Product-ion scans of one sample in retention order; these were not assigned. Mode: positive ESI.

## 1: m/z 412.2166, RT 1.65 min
strong (>30%): 110.071 156.077 176.085 194.120 298.879 321.958 368.193 395.153 412.219
medium (5-30%): 128.109 220.122 255.121 265.163 266.969 267.122 326.084 377.174 394.216

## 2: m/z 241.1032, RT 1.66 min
strong (>30%): 241.104
medium (5-30%): 93.039 119.084 140.048 175.033 181.022 181.041 183.099 189.040 194.126 205.081 221.134 222.080 223.045 223.096 224.094 224.207 235.085

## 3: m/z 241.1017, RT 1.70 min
strong (>30%): 103.037 134.092 241.105
medium (5-30%): 98.101 105.038 110.069 121.068 159.077 161.009 164.023 165.053 197.048 205.118 209.047 217.078 218.030 225.123 226.108

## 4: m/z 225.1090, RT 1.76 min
strong (>30%): 207.134 225.109
medium (5-30%): 109.091 129.091 151.016 163.075 164.996 170.003 179.053 183.096 184.125 207.002 207.105 209.162 218.086 223.093 223.197

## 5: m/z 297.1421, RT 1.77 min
strong (>30%): 121.039 136.061 139.046 143.105 164.097 173.071 209.087 279.136 280.132 281.130 295.116
medium (5-30%): 83.041 237.151 241.114 256.129 261.035 261.115 262.075

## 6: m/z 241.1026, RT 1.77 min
strong (>30%): 241.105
medium (5-30%): 95.048 113.060 134.089 137.057 151.097 155.071 179.104 181.092 183.104 193.051 201.000 205.044 210.047 223.096 225.078 225.138 239.146

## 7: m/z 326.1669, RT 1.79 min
strong (>30%): 95.063 307.126 326.170
medium (5-30%): 97.044 138.101 151.072 159.069 180.126 184.098 207.151 215.073 225.078 238.189 246.081 262.004 281.047 281.150 308.047

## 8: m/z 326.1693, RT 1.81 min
strong (>30%): 110.071 326.173
medium (5-30%): 90.956 121.083 140.046 156.078 157.076 164.076 165.062 166.110 180.070 190.074 190.118 194.159 278.186 281.144 292.128 309.188

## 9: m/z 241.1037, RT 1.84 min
strong (>30%): 241.106
medium (5-30%): 107.083 121.037 123.048 140.042 140.143 154.069 165.052 181.079 196.104 197.075 203.041 207.062 207.094 223.061 223.118 225.073 238.118

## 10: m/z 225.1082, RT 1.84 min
strong (>30%): 225.110
medium (5-30%): 109.033 121.101 144.012 145.099 161.083 182.077 183.097 188.975 195.051 204.067 207.079 209.038 209.159 210.079

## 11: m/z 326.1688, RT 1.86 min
strong (>30%): 326.172
medium (5-30%): 83.061 93.043 95.060 109.085 110.071 152.093 153.094 156.077 179.043 191.083 205.923 209.090 212.087 234.101 264.112 281.168 283.084

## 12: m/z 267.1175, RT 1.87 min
strong (>30%): 267.121
medium (5-30%): 101.024 104.069 129.103 163.042 165.027 174.079 179.037 203.118 210.053 224.049 231.079 239.081 249.153 251.096 251.147 265.111
weak (<5%): 207.008

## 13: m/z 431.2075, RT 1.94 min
strong (>30%): 111.081 183.043 219.064 257.149 275.161
medium (5-30%): 129.065 130.050 147.077 201.054 221.088 240.121 258.152 268.096 269.119 286.109 329.115 373.104 415.110

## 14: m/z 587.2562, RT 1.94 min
strong (>30%): 297.135 311.157 313.119 587.256
medium (5-30%): 219.063 224.061 228.004 257.163 275.164 276.115 311.996 312.187 312.246 315.145 329.111 459.179 501.167 520.034

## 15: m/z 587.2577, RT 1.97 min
strong (>30%): 311.157 312.189 313.120 315.109
medium (5-30%): 126.090 158.076 169.137 257.149 258.070 269.081 276.164 287.112 297.142 309.136 311.112 313.086 314.119 327.146

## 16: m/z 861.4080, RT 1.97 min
strong (>30%): 501.184 587.260
medium (5-30%): 183.041 201.056 251.072 268.096 310.106 313.079 313.113 327.139 329.108 371.124 373.104 374.106 415.117 415.188 459.181 588.263

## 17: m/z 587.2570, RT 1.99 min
strong (>30%): 275.156 311.155 313.116 314.117
medium (5-30%): 201.062 219.051 269.078 281.121 286.104 295.162 310.113 312.150 312.190 313.165 313.230 317.096 355.098 587.263

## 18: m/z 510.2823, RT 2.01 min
strong (>30%): 257.151 275.161
medium (5-30%): 101.071 111.079 129.068 130.051 147.078 236.130 240.125 241.124 247.139 257.099 258.154 275.282 276.167 297.145 298.144 338.112

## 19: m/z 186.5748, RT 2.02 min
strong (>30%): 142.042 157.055 160.024 166.065 175.070
medium (5-30%): 83.085 83.956 109.064 110.069 115.117 129.071 143.059 143.947 152.066 165.047 166.039 178.077 184.074

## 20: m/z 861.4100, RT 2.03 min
strong (>30%): 501.186 587.259
medium (5-30%): 257.150 269.098 279.132 329.108 391.112 431.173 449.818 450.185 459.188 461.071 502.195 586.365 588.268 589.266 613.211 796.842

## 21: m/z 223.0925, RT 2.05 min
strong (>30%): 223.094
weak (<5%): 110.067 115.076 119.049 139.042 141.957 156.080 158.139 162.007 169.119 186.081 197.014 199.065 206.970 207.129

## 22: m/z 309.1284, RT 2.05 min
strong (>30%): 84.050 86.103 95.050 139.052 148.089 163.055 181.049 220.983 221.158 232.094 244.021 291.023 291.137 293.011 293.150 298.119 301.678 307.248

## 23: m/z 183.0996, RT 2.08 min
strong (>30%): 88.929 141.961 150.056 159.969 183.099
medium (5-30%): 97.969 124.993 125.057 125.985 131.976 137.090 155.098 160.013 165.089 166.149 166.987 167.105 177.978

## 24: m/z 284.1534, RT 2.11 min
strong (>30%): 89.060 107.074 115.087 125.093 131.072 133.090 156.067 170.131 177.110 215.111 219.098 234.182 234.231 244.070 265.140 266.029 267.154 284.155

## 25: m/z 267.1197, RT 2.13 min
strong (>30%): 98.024 121.039 122.095 135.120 137.060 138.059 147.960 155.116 163.108 166.069 170.058 183.102 191.096 198.094 202.086 221.072 234.109 257.073

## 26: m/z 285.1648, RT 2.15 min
strong (>30%): 84.091 211.055 285.162
medium (5-30%): 93.041 109.064 113.057 116.067 167.069 171.093 189.032 190.060 238.072 251.133 254.093 261.070 267.092 268.139 283.141

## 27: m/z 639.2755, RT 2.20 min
strong (>30%): 179.049 293.154
medium (5-30%): 162.022 180.051 181.043 294.157 295.150
weak (<5%): 97.102 106.053 115.093 144.011 153.052 170.048 179.092 185.088 267.109 603.469 632.833

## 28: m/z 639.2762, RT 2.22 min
strong (>30%): 179.049 293.152
medium (5-30%): 160.144 162.020 163.024 180.052 185.080 192.083 256.999 258.144 265.043 276.118 294.172 382.203 383.199 436.153 440.080 504.117

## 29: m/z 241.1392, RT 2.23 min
strong (>30%): 196.110 241.139
medium (5-30%): 99.044 109.066 121.039 121.068 127.074 153.086 159.089 177.055 181.052 181.082 182.058 185.083 197.129 207.134 223.126 225.153

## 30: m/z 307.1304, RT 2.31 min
strong (>30%): 162.022 179.047 307.132
medium (5-30%): 76.020 86.101 87.031 110.073 111.076 129.088 144.014 162.061 163.075 164.017 179.020 180.047 214.091 267.050 291.138

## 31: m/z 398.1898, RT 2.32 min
strong (>30%): 241.139 262.155 320.128 347.936 352.188 396.137 398.190
medium (5-30%): 127.036 164.068 172.110 185.083 218.086 270.095 270.852 339.161 353.123 396.105 396.179

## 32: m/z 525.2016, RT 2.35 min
strong (>30%): 251.126 395.144 396.145 525.208
medium (5-30%): 115.040 132.018 172.046 187.071 261.125 275.077 284.156 307.130 310.075 347.168 373.047 418.166 427.163 454.701

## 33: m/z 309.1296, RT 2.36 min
strong (>30%): 309.131
medium (5-30%): 105.073 117.093 118.030 132.111 134.048 139.052 140.056 162.023 164.023 167.046 175.081 199.092 210.157 237.010 269.062 285.098 307.134

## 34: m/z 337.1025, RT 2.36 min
strong (>30%): 98.975 115.046 139.046 155.123 160.053 161.131 165.121 167.026 171.070 177.044 190.096 195.032 200.986 218.086 222.054 277.105 306.122 311.068

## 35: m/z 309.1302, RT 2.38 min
strong (>30%): 309.131
medium (5-30%): 98.973 139.052 170.089 184.112 194.101 201.096 207.071 208.121 211.064 213.138 221.013 240.114 266.218 270.187 273.115 283.185 295.148

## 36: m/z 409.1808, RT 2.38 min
strong (>30%): 409.184
medium (5-30%): 95.060 123.006 123.043 164.115 175.078 180.049 180.073 233.163 237.121 239.087 241.081 251.099 257.105 275.106 286.115 362.177 366.670

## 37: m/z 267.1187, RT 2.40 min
strong (>30%): 267.121
medium (5-30%): 130.080 141.089 177.124 182.085 193.125 197.162 207.101 215.102 220.134 223.133 241.065 245.051 245.086 249.116 249.151 251.096 251.126

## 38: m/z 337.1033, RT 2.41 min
strong (>30%): 156.142 187.085 292.169 320.064 337.104
medium (5-30%): 97.029 103.041 129.107 140.055 151.102 177.060 180.110 218.091 232.078 257.079 267.053 319.273 331.849

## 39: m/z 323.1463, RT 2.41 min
strong (>30%): 120.079 137.088 283.141 305.139 323.148
medium (5-30%): 101.062 123.049 166.008 169.049 206.094 210.082 250.087 255.036 281.140 289.032 294.143 295.086 321.135

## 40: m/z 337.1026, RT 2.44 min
strong (>30%): 337.106
medium (5-30%): 91.050 123.083 157.081 168.092 177.084 190.027 258.079 268.086 274.103 315.063 320.131 321.051 321.105 321.146 321.226 322.212 335.045

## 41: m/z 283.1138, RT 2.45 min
strong (>30%): 283.115
medium (5-30%): 97.066 139.052 156.012 169.122 177.057 193.158 229.078 231.132 265.102 265.136 267.131
weak (<5%): 178.084 241.011 264.048 267.109 267.165 281.217

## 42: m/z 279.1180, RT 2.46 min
strong (>30%): 120.081 132.100
medium (5-30%): 86.094 95.089 101.082 113.064 116.016 121.082 125.062 135.094 139.050 151.075 227.054 233.164 237.031 243.124 243.946 261.135

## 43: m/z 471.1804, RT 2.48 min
strong (>30%): 471.182
medium (5-30%): 140.043 146.103 161.102 185.042 209.078 250.109 252.195 283.150 299.076 309.134 323.163 324.687 375.130 376.049 382.152 387.214 469.241

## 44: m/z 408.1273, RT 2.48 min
strong (>30%): 124.039 159.072 166.049 196.103 235.092 235.130 237.106 247.072 250.067 278.161 286.077 286.141 350.959 397.116 406.200 408.125
medium (5-30%): 101.048 191.073

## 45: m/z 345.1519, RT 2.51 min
strong (>30%): 127.075 155.070 173.081 225.088
medium (5-30%): 85.064 128.081 156.073 165.070 175.078 175.087 211.082 247.023 255.094 264.090 275.108 311.126 312.138 317.126

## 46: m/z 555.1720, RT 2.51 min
strong (>30%): 247.046 383.099
medium (5-30%): 101.060 129.105 181.056 211.026 212.032 229.043 260.086 265.060 281.144 284.150 293.153 347.149 387.129 401.179 449.243 509.210

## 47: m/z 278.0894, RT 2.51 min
strong (>30%): 86.068 86.096 87.100 149.013 155.069 166.087 169.073 173.080 177.118 185.048 203.059 221.069 242.065 243.157 247.044 255.094 259.159 268.106

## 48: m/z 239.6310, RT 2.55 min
strong (>30%): 116.015 144.011 162.023
medium (5-30%): 76.012 76.040 97.064 117.018 125.100 131.095 140.100 144.101 158.102 162.110 188.115 215.070 221.125 229.157 231.125

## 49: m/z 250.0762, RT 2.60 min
strong (>30%): 100.045 129.035 143.062 145.101 146.026 169.122 183.062 191.102 193.064 195.096 205.078 205.149 215.058 219.019 231.109 233.116 247.054 250.073

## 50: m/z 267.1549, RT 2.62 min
strong (>30%): 267.157
medium (5-30%): 249.146
weak (<5%): 81.073 120.081 121.039 121.104 139.105 152.058 179.069 191.000 203.108 204.761 214.119 226.080 229.038 231.114 232.148 233.124

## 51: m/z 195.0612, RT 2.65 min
strong (>30%): 83.052 121.057 125.060 125.095 131.974 134.041 148.125 172.053 176.031 176.118 176.980 177.023 178.087
medium (5-30%): 158.109

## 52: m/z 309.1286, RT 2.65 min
strong (>30%): 309.129
medium (5-30%): 94.064 124.042 152.055 155.098 169.057 197.077 233.114 234.082 251.122 255.037 271.101 278.120 281.004 291.186 293.167 294.132 307.114

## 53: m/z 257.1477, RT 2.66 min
strong (>30%): 83.063 101.069 107.048 111.087 116.052 121.039 129.074 130.051 147.074 161.095 166.059 167.180 181.125 198.995 211.086 212.127 240.125 241.110

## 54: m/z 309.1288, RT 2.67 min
strong (>30%): 309.132
medium (5-30%): 175.065 177.063 180.110 231.054 234.083 249.140 307.116
weak (<5%): 95.060 120.084 135.078 196.098 215.140 235.087 249.039 270.115 293.134 294.171

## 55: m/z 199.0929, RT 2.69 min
strong (>30%): 199.095
medium (5-30%): 95.050 99.046 111.082 123.076 139.100 140.047 143.107 161.047 181.046 181.087 181.119 182.082 183.140 189.073 191.080 197.075
weak (<5%): 183.094

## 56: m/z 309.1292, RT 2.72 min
strong (>30%): 309.132
medium (5-30%): 108.083 113.073 143.105 180.065 200.064 204.036 223.069 227.076 230.105 239.978 270.154 275.079 283.088 289.139 290.086 307.098 307.163

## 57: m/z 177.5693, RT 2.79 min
strong (>30%): 111.081
medium (5-30%): 87.046 93.069 101.056 108.977 112.082 124.006 134.053 142.022 143.059 146.003 148.050 152.066 157.055 160.027 166.036 166.070 176.023

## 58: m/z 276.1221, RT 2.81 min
strong (>30%): 111.081
medium (5-30%): 112.084 115.999 151.046 152.024 169.059 192.069 203.033 210.082 221.045 228.094 246.102 251.110 258.077 269.116 270.098 270.120 271.115

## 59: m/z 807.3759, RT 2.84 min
strong (>30%): 257.148 269.118 551.237 552.238
medium (5-30%): 101.072 192.059 225.111 237.179 251.113 265.053 287.132 337.144 446.234 450.143 513.211 553.227 612.681 775.107

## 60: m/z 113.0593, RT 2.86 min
strong (>30%): 113.059
medium (5-30%): 90.948

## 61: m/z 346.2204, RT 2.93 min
strong (>30%): 346.223
medium (5-30%): 85.031 99.082 113.059 137.058 144.102 177.094 197.904 221.123 232.118 267.113 269.136 275.127 299.089 305.043 319.101 327.190 328.113

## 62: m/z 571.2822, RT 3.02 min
strong (>30%): 307.150 309.144 310.148
medium (5-30%): 171.044 181.048 261.105 269.039 287.108 297.099 305.120 308.115 308.147 325.042 327.088 339.143 401.179 549.247 566.362

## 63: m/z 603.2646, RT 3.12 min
strong (>30%): 415.165
medium (5-30%): 209.047 227.058 245.069 263.079 264.083 416.168 417.167 433.173
weak (<5%): 228.061 246.071 281.089 434.182

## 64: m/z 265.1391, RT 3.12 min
strong (>30%): 265.143
medium (5-30%): 95.052 121.103 123.081 135.081 137.097 184.039 189.123 191.108 192.081 196.101 202.109 205.121 209.119 216.082 217.086 247.134 263.083

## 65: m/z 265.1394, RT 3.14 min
strong (>30%): 265.141
medium (5-30%): 173.060 209.117 249.147
weak (<5%): 90.969 103.075 125.109 131.088 149.093 167.107 167.141 171.106 173.092 174.061 218.133 231.138 243.110 249.110

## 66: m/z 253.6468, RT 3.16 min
strong (>30%): 76.040 116.016 144.011 162.023
medium (5-30%): 130.086 164.024 167.143 167.158 176.073 186.132 211.983 217.117 226.149 231.142 237.151 244.161 245.131 246.132

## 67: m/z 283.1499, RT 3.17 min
strong (>30%): 283.153
medium (5-30%): 81.071 107.048 111.078 134.063 135.080 143.103 148.035 160.033 161.094 163.047 201.147 207.105 265.129 266.114 270.177 273.118 276.138

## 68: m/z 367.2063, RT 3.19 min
strong (>30%): 367.209
medium (5-30%): 110.096 129.053 130.057 143.072 158.999 178.079 188.130 211.166 223.128 232.173 241.028 252.111 268.090 272.027 272.096 281.101 365.190

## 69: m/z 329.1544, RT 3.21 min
strong (>30%): 329.156
medium (5-30%): 113.096 127.080 151.038 159.087 184.168 192.139 207.004 211.073 219.134 241.167 256.176 287.136 295.230 310.081 311.127 313.078 319.220

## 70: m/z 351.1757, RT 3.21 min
strong (>30%): 351.179
medium (5-30%): 107.079 108.051 109.064 113.053 183.078 209.121 250.112 258.083 258.118 265.146 282.116 283.094 297.081 309.212 319.063 326.790 349.161

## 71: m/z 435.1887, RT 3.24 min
strong (>30%): 139.049 435.194
medium (5-30%): 133.064 137.062 140.053 157.069 195.046 253.139 253.183 257.099 278.084 286.152 322.188 352.144 383.123 391.211 417.184 433.225

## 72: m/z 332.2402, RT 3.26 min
strong (>30%): 332.243
medium (5-30%): 92.059 97.070 107.086 109.027 127.074 144.093 148.063 155.069 181.048 217.111 231.085 241.985 249.115 259.086 264.123 279.091 325.115

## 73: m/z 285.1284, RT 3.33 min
strong (>30%): 285.129
medium (5-30%): 85.031 105.070 112.069 113.059 129.064 147.078 166.059 170.061 192.117 205.161 223.144 224.142 229.001 249.150 257.077 271.170 275.077

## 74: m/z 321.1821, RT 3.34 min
strong (>30%): 99.079 116.019 162.022 181.159 199.169 305.173 321.178
medium (5-30%): 79.044 95.084 107.084 128.114 163.022 182.126 195.124 242.098 303.173 304.191 319.171

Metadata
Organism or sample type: Homo sapiens
Instrument: maXis
Method: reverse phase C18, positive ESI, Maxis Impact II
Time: Week 4
Clinical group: healthy
Material: skin swab, armpit
Project: Lululemon clothes study
